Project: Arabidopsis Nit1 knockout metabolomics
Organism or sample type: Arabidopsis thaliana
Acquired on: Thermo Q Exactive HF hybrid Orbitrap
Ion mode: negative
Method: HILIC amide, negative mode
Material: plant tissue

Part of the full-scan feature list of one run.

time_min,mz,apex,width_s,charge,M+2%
0.02,336.859,8.4e5,2,-,-
0.03,180.899,6.5e5,7,-,-
0.03,172.867,2.6e5,7,-,-
0.06,102.948,9.1e5,6,-,-
0.06,141.867,4.4e5,14,-,-
0.10,101.023,2.8e5,6,-,-
0.11,112.984,4.3e5,6,-,-
0.14,160.841,2.3e6,5,-,-
0.14,119.946,3.2e5,4,-,-
0.15,100.932,6.0e5,2,-,-
0.19,100.932,6.6e5,3,-,-
0.22,146.965,9.7e5,12,-,-
0.22,101.023,2.9e5,27,-,-
0.22,119.946,5.1e5,6,-,-
0.26,160.841,2.0e6,5,-,-
0.26,146.965,9.4e5,2,-,-
0.26,146.938,8.3e5,2,-,-
0.26,100.932,7.7e5,4,-,-
0.28,132.867,5.8e5,2,-,-
0.29,119.946,5.5e5,3,-,-
0.32,132.867,5.6e5,5,-,-
0.33,61.987,4.8e6,3,-,-
0.33,119.946,5.6e5,3,-,-
0.39,160.841,1.6e6,8,-,-
0.40,119.946,6.0e5,4,-,-
0.40,116.927,4.8e5,17,-,-
0.41,89.023,2.6e5,6,-,-
0.44,146.965,1.1e6,12,-,-
0.44,119.946,6.3e5,9,-,-
0.44,132.867,4.9e5,4,-,-
0.47,116.927,6.6e5,4,-,-
0.52,160.841,1.0e6,2,-,-
0.53,112.984,5.2e5,26,-,-
0.55,116.927,8.6e5,7,-,-
0.58,115.920,8.0e5,39,-,-
0.60,146.938,4.4e5,4,-,-
0.61,116.927,8.8e5,7,-,-
0.61,119.946,5.9e5,3,-,-
0.61,144.922,7.8e5,25,-,-
0.62,100.932,2.4e6,18,-,-
0.62,132.867,4.1e5,4,-,-
0.63,146.938,4.4e5,25,-,-
0.64,91.002,1.5e6,4,-,-
0.65,146.965,1.2e6,3,-,-
0.66,119.946,6.3e5,3,-,-
0.66,132.867,4.2e5,2,-,-
0.66,101.023,2.8e5,26,-,-
0.67,101.933,3.0e5,35,-,-
0.73,61.987,4.2e6,2,-,-
0.73,237.017,2.7e5,2,-,-
0.73,146.965,1.1e6,6,-,-
0.73,165.020,5.0e5,2,1,-
0.74,61.987,4.7e6,4,-,-
0.74,141.020,2.0e6,2,1,-
0.74,161.010,1.3e6,3,1,-
0.74,239.032,4.1e5,3,1,-
0.74,116.024,3.2e5,1,1,-
0.75,118.004,1.5e6,2,-,-
0.75,132.867,4.3e5,12,-,-
0.76,109.998,1.1e6,2,-,-
0.77,119.946,6.3e5,9,-,-
0.77,116.024,5.8e5,2,1,-
0.78,144.019,4.7e5,3,1,-
0.78,305.943,2.9e5,2,-,-
0.79,87.002,4.7e5,2,-,-
0.79,117.020,3.3e5,2,-,-
0.79,121.003,2.8e5,2,-,-
0.79,100.945,2.9e6,2,-,-
0.79,183.926,2.6e5,2,-,-
0.80,61.987,4.6e6,2,-,-
0.80,489.278,7.7e5,2,1,5
0.80,118.015,6.0e5,2,-,-
0.80,148.952,4.2e5,2,-,-
0.81,132.019,2.1e6,2,1,-
0.82,163.947,2.8e6,2,1,9
0.82,112.998,6.0e5,1,-,-
0.82,92.927,3.4e5,47,-,-
0.82,162.939,3.3e5,47,-,-
0.82,83.990,2.7e5,2,-,-
0.83,146.965,1.1e6,9,-,-
0.83,94.003,1.1e6,3,-,-
0.83,111.985,3.0e5,2,-,-
0.84,168.020,3.6e5,3,-,-
0.84,195.920,3.5e5,2,-,-
0.84,146.035,2.6e5,2,-,-
0.85,98.955,9.5e5,2,-,-
0.85,285.117,4.1e5,2,-,-
0.88,165.040,3.7e5,4,-,-
0.88,93.008,4.5e6,3,1,-
0.89,239.060,3.4e5,4,-,-
0.90,116.927,6.4e5,4,-,-
0.91,233.154,2.9e5,3,-,-
0.91,109.998,2.8e5,2,-,-
0.92,458.103,6.5e5,3,1,-
0.92,313.079,3.0e5,2,1,16
0.93,147.030,3.0e5,2,-,-
0.94,130.040,2.7e6,2,1,-
0.94,197.807,1.9e6,58,1,41
0.94,195.810,1.4e6,60,1,-
0.94,116.024,1.2e6,2,1,-
0.94,144.056,8.0e5,2,-,-
0.94,140.024,6.0e5,2,-,-
0.94,142.040,5.2e5,2,-,-
0.94,156.056,2.8e5,3,-,-
0.94,117.045,2.6e5,5,-,-
0.95,164.046,2.4e6,2,1,1
0.95,239.060,1.6e6,2,-,-
0.95,239.129,1.1e6,2,1,-
0.95,226.996,4.5e5,4,1,29
0.95,223.028,3.9e5,2,-,-
0.95,209.949,3.8e5,2,-,-
0.95,134.894,2.7e5,18,-,-
0.95,153.868,2.7e5,8,-,-
0.95,128.958,2.6e5,8,-,-
0.96,121.040,2.8e6,2,1,-
0.96,100.932,2.2e6,18,-,-
0.96,107.024,1.7e6,2,1,-
0.96,255.822,1.2e6,53,-,-
0.96,257.819,1.1e6,54,-,-
0.96,160.841,9.3e5,18,-,-
0.96,132.867,6.6e5,6,-,-
0.96,112.984,5.8e5,12,-,-
0.96,259.816,3.8e5,53,-,-
0.96,353.910,3.5e5,2,-,-
0.96,183.102,2.6e5,2,-,-
0.97,417.062,3.5e5,2,-,-
0.98,169.040,8.1e5,2,-,-
0.98,132.056,3.8e5,2,-,-
0.99,66.008,2.2e6,2,-,-
0.99,187.051,1.5e6,2,1,-
0.99,321.211,6.5e5,2,-,-
0.99,120.056,5.8e5,2,-,-
0.99,112.984,5.5e5,5,-,-
0.99,134.035,5.2e5,1,1,-
0.99,108.019,3.4e5,2,-,-
1.00,152.028,1.8e6,2,1,-
1.00,185.017,2.6e5,2,-,-
1.00,68.013,3.2e6,2,-,-
1.00,134.035,1.0e6,3,1,-
1.00,239.092,7.0e5,2,1,-
1.00,267.124,5.6e5,2,1,-
1.00,307.195,5.3e5,2,1,-
1.00,211.097,3.9e5,2,-,-
1.01,136.051,1.0e6,3,1,-
1.01,195.102,7.4e5,2,1,-
1.01,151.112,6.9e5,2,1,-
1.01,337.206,6.2e5,2,1,-
1.01,65.013,4.5e5,2,-,-
1.01,148.051,3.8e5,3,-,-
1.01,204.066,2.8e5,2,-,-
1.02,293.179,2.9e6,2,1,-
1.02,181.050,3.7e5,3,-,-
1.02,268.943,3.1e5,2,-,-
1.03,109.040,2.0e6,3,1,-
1.03,210.008,1.5e6,2,-,-
1.03,138.019,7.5e5,2,-,-
1.03,279.164,4.8e5,2,-,-
1.03,122.035,2.3e6,2,1,-
1.03,95.024,2.3e6,2,-,-
1.03,106.040,1.4e6,2,1,-
1.03,69.008,3.0e5,2,-,-
1.03,120.019,2.9e5,3,-,-
1.04,309.174,1.4e6,2,1,-
1.04,98.024,6.1e5,2,-,-
1.04,272.006,5.7e5,2,-,-
1.04,84.985,4.7e5,2,-,-
1.04,220.814,3.4e5,1,-,-
1.04,218.817,3.3e5,2,-,-
1.04,253.145,2.9e5,2,-,-
1.05,92.024,7.9e5,3,-,-
1.05,109.040,6.9e5,2,-,-
1.06,229.861,4.3e6,2,1,12
1.06,157.900,4.1e6,2,1,3
1.06,199.881,3.2e6,3,-,-
1.06,121.028,2.9e6,2,1,-
1.06,158.924,2.3e6,2,-,-
1.06,289.832,1.2e6,2,-,-
1.06,158.900,4.9e5,2,-,-
1.06,285.841,4.7e5,2,-,-
1.06,381.232,4.3e5,2,1,-
1.06,200.881,3.6e5,2,-,-
1.06,160.920,3.4e5,2,-,-
1.06,154.914,3.3e5,2,-,-
1.07,178.880,2.3e6,4,1,44
1.07,138.940,7.8e5,2,-,-
1.07,311.169,4.3e5,5,-,-
1.07,142.952,2.9e5,3,-,-
1.07,162.982,8.6e5,2,-,-
1.07,206.854,8.3e5,3,-,-
1.07,118.991,7.4e5,2,-,-
1.07,208.851,3.0e5,3,-,-
1.07,293.176,2.9e5,2,-,-
1.08,61.987,2.7e6,1,-,-
1.08,264.830,1.2e6,2,-,-
1.08,266.827,4.7e5,2,-,-
1.09,255.091,1.7e6,2,1,-
1.09,307.922,1.5e6,3,1,21
1.09,353.201,8.0e5,3,-,-
1.09,241.823,6.1e5,3,-,-
1.09,183.848,5.6e5,3,-,-
1.09,185.845,3.6e5,3,-,-
1.09,243.820,3.5e5,2,-,-
1.09,218.817,3.1e5,3,-,-
1.09,220.814,3.0e5,3,-,-
1.10,339.265,3.0e6,3,1,3
1.10,107.024,1.5e6,3,1,5
1.10,299.034,1.4e6,2,1,-
1.10,278.829,3.2e5,2,-,-
1.11,402.261,6.7e5,2,1,-
1.11,375.242,4.2e5,2,1,26
1.12,160.841,8.9e5,3,1,93
1.12,387.052,8.1e5,2,-,-
1.12,115.920,6.3e5,5,-,-
1.12,116.927,6.3e5,10,-,-
1.12,98.024,4.5e5,4,-,-
1.12,155.873,3.1e5,4,-,-
1.12,255.054,2.6e5,2,-,-
1.12,101.023,1.2e6,3,1,-
1.12,257.819,8.8e5,4,-,-
1.12,255.822,8.5e5,4,-,-
1.12,267.160,5.9e5,2,-,-
1.12,112.984,5.1e5,5,-,-
1.12,226.996,3.0e5,4,-,-
1.12,259.816,2.9e5,4,-,-
1.12,133.013,2.8e5,32,-,-
1.12,164.835,2.7e5,4,-,-
1.13,397.227,6.7e5,2,-,-
1.13,106.040,5.3e5,2,-,-
1.13,119.946,4.1e5,6,-,-
1.13,120.056,3.9e5,2,-,-
1.13,182.009,3.3e5,5,-,-
1.13,92.024,3.0e5,2,-,-
1.13,139.039,2.9e5,2,-,-
1.14,84.008,2.0e6,1,1,-
1.14,311.169,8.8e5,3,1,-
1.15,146.996,6.5e5,2,-,-
1.15,174.015,3.4e5,2,-,-
1.15,221.081,3.0e5,2,-,-
1.16,277.145,3.0e6,2,1,-
1.16,197.807,1.5e6,7,-,-
1.16,195.810,1.2e6,7,1,-
1.16,99.008,9.5e5,2,1,-
1.16,162.902,9.0e5,2,-,-
1.16,115.003,8.6e5,2,1,-
1.16,164.899,5.3e5,2,-,-
1.16,89.023,4.3e5,6,-,-
1.16,389.172,2.8e5,2,-,-
1.16,235.997,4.6e6,2,1,31
1.16,173.008,4.3e6,2,1,1
1.16,117.018,3.4e6,2,1,-
1.16,200.020,2.4e6,2,1,-
1.16,72.992,1.8e6,2,-,-
1.16,258.044,7.5e5,2,1,-
1.16,185.081,5.5e5,2,-,-
1.16,149.968,4.8e5,2,-,-
1.16,132.867,4.6e5,7,-,-
1.16,154.998,4.1e5,2,-,-
1.16,145.013,3.8e5,2,-,-
1.16,100.003,3.5e5,2,-,-
1.16,259.003,2.8e5,2,-,-
1.17,138.019,3.6e6,2,1,-
1.17,199.804,6.7e5,8,-,-
1.17,134.864,3.0e5,7,-,-
1.18,122.024,3.2e6,2,1,-
1.19,100.932,2.1e6,8,-,-
1.19,208.969,1.6e6,2,1,8
1.19,108.019,1.3e6,2,-,-
1.19,419.067,6.1e5,2,-,-
1.19,187.860,5.6e5,3,-,-
1.19,186.040,3.6e5,2,-,-
1.20,115.920,5.9e5,6,-,-
1.20,189.857,3.3e5,3,-,-
1.21,151.039,3.3e5,2,-,-
1.21,370.070,3.1e5,2,-,-
1.22,276.799,3.5e6,1,-,-
1.22,226.830,3.0e6,2,-,-
1.22,380.714,2.5e6,2,-,-
1.22,327.907,2.2e6,2,-,-
1.22,462.006,2.0e6,2,1,-
1.22,563.554,1.3e6,2,-,-
1.22,292.773,9.9e5,2,-,-
1.22,337.740,8.8e5,2,-,-
1.22,327.932,8.1e5,2,1,-
1.22,471.618,6.9e5,3,-,-
1.22,381.943,4.7e5,2,-,-
1.22,318.932,3.9e5,3,-,-
1.22,313.839,3.8e5,2,-,-
1.22,253.810,3.7e5,3,-,-
1.22,296.953,3.4e5,2,-,-
1.22,227.830,3.4e5,2,-,-
1.22,440.645,2.6e5,2,-,-
1.23,436.649,3.7e6,2,-,-
1.23,316.739,2.2e6,3,-,-
1.23,254.916,1.2e6,2,-,-
1.23,318.737,9.9e5,3,-,-
1.23,438.650,7.3e5,2,-,-
1.23,245.804,5.0e5,3,-,-
1.24,344.713,1.5e6,3,-,-
1.24,213.963,1.3e6,2,-,-
1.24,198.004,9.5e5,2,-,-
1.24,439.693,5.2e5,2,-,-
1.24,346.710,4.8e5,2,-,-
1.24,379.682,4.8e5,3,-,-
1.24,293.070,1.8e6,1,-,-
1.24,171.065,8.1e5,2,-,-
1.24,167.038,6.8e5,1,-,-
1.24,252.778,6.0e5,2,-,-
1.24,287.747,5.0e5,2,-,-
1.24,289.744,4.2e5,2,-,-
1.24,347.758,3.7e5,2,-,-
1.24,381.679,2.6e5,3,-,-
1.25,101.023,2.3e6,5,1,-
1.25,240.996,8.9e5,1,-,-
1.25,251.096,4.5e5,2,-,-
1.26,177.040,9.2e5,2,-,-
1.26,240.985,2.7e5,2,-,-
1.27,185.035,1.7e6,2,1,-
1.27,215.019,1.6e6,2,1,-
1.27,261.025,6.7e5,2,1,-
1.27,127.039,4.7e5,4,-,-
1.27,187.024,4.1e5,3,-,-
1.27,495.076,2.1e6,2,1,-
1.27,508.995,7.4e5,2,-,-
1.27,208.921,6.9e5,2,-,-
1.27,291.091,5.3e5,2,-,-
1.27,819.528,4.7e5,2,1,21
1.27,115.039,3.7e5,3,-,-
1.27,99.007,3.3e5,1,-,-
1.28,242.176,4.4e6,2,1,-
1.28,381.083,3.4e6,2,1,4
1.28,417.060,3.0e6,2,1,28
1.28,444.079,1.6e6,2,1,-
1.28,133.991,1.1e6,1,-,-
1.28,151.039,4.5e5,2,-,-
1.28,198.040,4.5e5,2,-,-
1.28,427.088,4.4e5,2,-,-
1.28,169.050,4.4e5,3,1,-
1.28,321.062,3.8e5,2,-,-
1.28,224.803,3.1e5,7,-,-
1.28,125.060,2.6e5,3,-,-
1.29,129.018,3.1e6,2,1,-
1.29,236.005,2.5e6,2,1,-
1.29,210.982,1.7e6,2,1,-
1.29,173.008,1.1e6,2,1,-
1.29,300.922,1.0e6,2,-,-
1.29,99.008,9.6e5,1,-,-
1.29,139.039,9.3e5,2,1,-
1.29,111.008,5.9e5,3,-,-
1.29,85.028,5.5e5,2,-,-
1.29,68.013,5.3e5,9,-,-
1.29,177.999,5.0e5,1,-,-
1.29,215.128,5.0e5,2,-,-
1.29,193.050,3.4e5,2,-,-
1.29,71.012,3.3e5,2,-,-
1.30,61.987,4.6e6,4,-,-
1.30,791.497,1.9e6,2,1,15
1.30,100.932,1.8e6,4,-,-
1.30,122.035,1.3e6,1,-,-
1.30,229.035,6.3e5,2,-,-
1.30,279.124,4.4e5,2,1,-
1.30,781.468,3.9e5,2,1,37
1.30,265.012,2.8e5,2,-,-
1.30,197.807,1.3e6,7,-,-
1.30,195.810,1.1e6,7,-,-
1.30,180.015,9.0e5,2,-,-
1.30,199.804,6.7e5,7,-,-
1.30,179.038,5.0e5,2,-,-
1.30,154.998,4.0e5,2,-,-
1.30,113.060,4.0e5,1,-,-
1.30,282.066,3.5e5,2,-,-
1.30,187.860,3.1e5,7,-,-
1.30,171.065,2.8e5,2,-,-
1.31,157.050,2.6e6,2,1,-
1.31,236.096,1.3e6,2,-,-
1.31,209.990,9.6e5,2,-,-
1.31,277.075,7.8e5,3,-,-
1.31,224.953,5.2e5,2,-,-
1.31,255.822,4.1e5,3,-,-
1.32,128.982,1.5e6,3,1,-
1.32,225.113,6.8e5,3,1,-
1.32,93.033,4.4e5,2,-,-
1.32,252.900,4.3e5,2,-,-
1.32,131.070,3.1e5,3,-,-
1.32,80.946,2.6e5,2,-,-
1.33,126.952,1.7e6,2,-,-
1.33,228.160,8.0e5,2,-,-
1.33,201.113,7.5e5,2,-,-
1.33,165.999,5.8e5,2,-,-
1.33,321.062,4.9e5,2,-,-
1.33,239.092,2.8e5,3,-,-
1.33,427.088,4.8e6,2,1,-
1.33,165.018,4.4e6,2,1,-
1.33,444.079,3.5e6,2,1,5
1.33,495.076,1.8e6,2,1,-
1.33,198.113,1.7e6,2,-,-
1.33,193.014,5.3e5,2,-,-
1.33,508.995,5.1e5,1,1,-
1.33,281.067,4.7e5,2,-,-
1.33,433.151,3.7e5,2,-,-
1.33,121.028,3.0e5,2,-,-
